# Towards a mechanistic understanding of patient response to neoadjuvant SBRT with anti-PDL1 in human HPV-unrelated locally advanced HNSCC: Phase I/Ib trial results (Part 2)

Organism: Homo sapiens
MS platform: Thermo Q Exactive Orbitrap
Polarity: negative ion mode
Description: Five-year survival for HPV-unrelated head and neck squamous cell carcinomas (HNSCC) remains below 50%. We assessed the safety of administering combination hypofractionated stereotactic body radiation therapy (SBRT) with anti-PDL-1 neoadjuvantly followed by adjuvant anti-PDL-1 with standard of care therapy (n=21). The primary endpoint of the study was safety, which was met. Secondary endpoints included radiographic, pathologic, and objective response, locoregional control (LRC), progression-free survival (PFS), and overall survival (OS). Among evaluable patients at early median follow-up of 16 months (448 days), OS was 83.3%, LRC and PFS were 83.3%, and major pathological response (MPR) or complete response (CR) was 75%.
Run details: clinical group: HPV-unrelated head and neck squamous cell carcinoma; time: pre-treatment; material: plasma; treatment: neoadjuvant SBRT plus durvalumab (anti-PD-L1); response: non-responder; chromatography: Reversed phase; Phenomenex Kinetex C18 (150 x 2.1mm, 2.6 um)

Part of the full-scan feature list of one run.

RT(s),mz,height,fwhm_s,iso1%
134,214.036,7.3e4,16,-
134,203.057,4.5e4,11,-
134,208.050,4.2e4,14,-
134,255.063,3.8e4,12,-
134,295.807,3.7e4,4,-
134,193.039,3.6e4,5,-
134,180.018,3.2e4,4,-
134,180.031,1.9e5,15,13
134,185.057,1.9e5,13,-
134,175.061,1.9e5,17,-
134,148.025,1.9e5,14,-
134,148.014,1.9e5,15,-
134,183.030,1.9e5,14,-
134,190.036,1.9e5,15,-
134,140.024,1.8e5,15,-
134,82.040,1.8e5,27,-
134,199.037,1.8e5,14,-
134,162.041,1.8e5,19,-
134,155.023,1.7e5,14,-
134,177.041,1.7e5,11,-
134,194.046,1.7e5,15,-
134,185.046,1.7e5,16,-
134,161.009,1.6e5,11,-
134,225.052,1.6e5,13,-
134,207.042,1.6e5,12,-
134,114.008,1.6e5,5,-
134,221.057,1.6e5,12,-
134,212.057,1.5e5,15,-
134,169.014,1.5e5,16,-
134,129.032,1.5e5,15,-
134,105.032,1.5e5,15,-
134,132.006,1.5e5,11,-
134,98.034,1.4e5,14,-
134,149.009,1.4e5,11,-
134,162.030,1.4e5,15,-
134,119.047,1.4e5,15,-
134,202.036,1.4e5,12,-
134,189.041,1.4e5,14,-
134,169.026,1.3e5,11,-
134,236.069,1.3e5,13,-
134,239.068,1.3e5,8,-
134,222.053,1.3e5,13,-
134,204.052,1.3e5,11,-
134,160.038,1.3e5,16,-
134,211.037,1.2e5,14,-
134,123.006,1.2e5,14,-
134,196.026,1.2e5,11,-
134,121.003,1.2e5,12,-
134,137.046,1.2e5,14,-
134,181.051,1.1e5,15,-
134,133.027,1.1e5,13,-
134,193.026,1.1e5,13,-
134,160.014,1.1e5,16,-
134,210.041,1.1e5,15,-
134,201.052,1.1e5,14,-
134,210.053,1.1e5,11,-
134,183.054,1.1e5,15,-
134,215.068,1.1e5,11,-
134,96.019,1.1e5,14,-
134,229.047,9.9e4,8,-
134,208.062,9.8e4,16,-
134,197.046,9.7e4,11,-
134,109.998,9.7e4,11,-
134,181.026,9.7e4,13,-
134,234.053,9.5e4,12,-
134,192.031,9.4e4,11,-
134,185.033,9.4e4,13,-
134,188.020,9.1e4,11,-
134,115.014,9.1e4,14,-
134,215.032,8.9e4,11,-
134,208.037,8.6e4,10,-
134,158.022,8.6e4,15,-
134,235.073,8.6e4,13,-
134,223.037,8.5e4,16,-
134,252.064,8.5e4,13,-
134,165.004,8.4e4,7,-
134,140.009,8.4e4,12,-
134,187.049,8.3e4,11,-
134,100.014,8.3e4,15,-
134,172.038,8.3e4,15,-
134,148.038,8.3e4,15,-
134,237.053,8.2e4,15,-
134,214.073,8.2e4,21,-
134,125.034,8.0e4,14,-
134,164.045,8.0e4,14,-
134,216.052,8.0e4,15,-
134,176.020,7.9e4,15,-
134,158.059,7.9e4,12,-
134,187.025,7.9e4,15,-
134,126.030,7.8e4,14,-
134,199.062,7.8e4,11,-
134,200.021,7.6e4,15,-
134,139.025,7.5e4,11,-
134,224.068,7.4e4,18,-
134,248.069,7.4e4,13,-
134,173.057,7.4e4,14,-
134,238.048,7.2e4,15,-
134,167.020,7.1e4,13,-
134,197.021,7.0e4,11,-
134,187.036,6.9e4,17,-
134,240.063,6.9e4,12,-
134,224.057,6.8e4,14,-
134,179.056,6.7e4,12,-
134,106.027,6.6e4,7,-
134,185.021,6.6e4,11,-
134,196.050,6.6e4,11,-
134,212.045,6.5e4,11,-
134,228.052,6.5e4,10,-
134,209.021,6.4e4,14,-
134,135.042,6.3e4,11,-
134,137.022,6.2e4,13,-
134,194.034,6.1e4,8,-
134,164.033,6.1e4,13,-
134,219.042,6.0e4,11,-
134,173.009,6.0e4,13,-
134,197.034,5.9e4,14,-
134,241.084,5.8e4,13,-
134,189.052,5.8e4,11,-
134,189.028,5.8e4,9,-
134,145.998,5.8e4,11,-
134,232.037,5.7e4,4,-
134,220.037,5.7e4,8,-
134,148.001,5.7e4,12,-
134,233.058,5.6e4,12,-
134,243.063,5.6e4,12,-
134,152.045,5.5e4,17,-
134,85.003,5.5e4,17,-
134,208.026,5.4e4,11,-
134,250.048,5.3e4,13,-
134,262.084,5.3e4,12,-
134,241.047,5.3e4,13,-
134,150.017,5.2e4,11,-
134,198.053,5.2e4,12,-
134,254.079,5.2e4,11,-
134,246.053,5.2e4,10,-
134,224.032,5.2e4,5,-
134,112.998,4.9e4,12,-
134,179.035,4.9e4,15,-
134,119.043,4.9e4,16,-
134,210.065,4.9e4,11,-
134,140.012,4.8e4,12,-
134,251.068,4.7e4,14,-
134,199.025,4.7e4,15,-
134,264.064,4.5e4,11,-
134,278.079,4.5e4,7,-
134,153.019,4.4e4,12,-
134,231.063,4.4e4,10,-
134,195.030,4.4e4,13,-
134,96.031,4.4e4,14,-
134,211.062,4.4e4,9,-
134,185.010,4.3e4,10,-
134,181.039,4.3e4,13,-
134,230.068,4.3e4,13,-
134,194.021,4.3e4,13,-
134,124.998,4.3e4,15,-
134,179.023,4.2e4,9,-
134,228.063,4.2e4,10,-
134,260.069,4.1e4,8,-
134,236.057,4.1e4,10,-
134,261.064,4.1e4,13,-
134,196.038,4.1e4,10,-
134,263.080,4.0e4,11,-
134,256.059,3.8e4,8,-
134,166.025,3.8e4,16,-
134,217.047,3.7e4,14,-
134,235.037,3.7e4,13,-
134,226.048,3.7e4,15,-
134,220.062,3.7e4,16,-
134,249.089,3.7e4,7,-
134,275.080,3.6e4,14,-
134,247.048,3.6e4,8,-
134,83.995,3.6e4,6,-
134,214.048,3.5e4,10,-
134,152.009,3.4e4,19,-
134,92.013,3.3e4,17,-
134,91.005,3.1e4,7,-
134,151.061,3.1e4,20,-
134,268.059,3.0e4,5,-
134,164.057,2.9e4,10,-
134,231.042,2.8e4,3,-
134,215.057,2.6e4,8,-
134,114.018,2.5e4,9,-
134,104.019,2.5e4,4,-
134,165.020,9.2e4,17,-
134,201.041,6.5e4,15,-
134,180.040,5.4e4,15,-
134,199.049,5.2e4,10,-
134,72.992,4.6e4,14,-
134,162.017,4.3e4,12,-
134,192.052,4.0e4,14,-
134,213.041,3.7e4,11,-
134,249.053,3.5e4,15,-
134,205.026,3.3e4,8,-
134,178.036,3.3e4,16,-
136,250.084,7.1e4,17,-
136,137.009,4.4e4,14,-
136,218.068,3.9e4,19,-
136,191.020,3.6e4,11,-
136,181.015,2.9e4,9,-
136,199.073,1.2e5,18,-
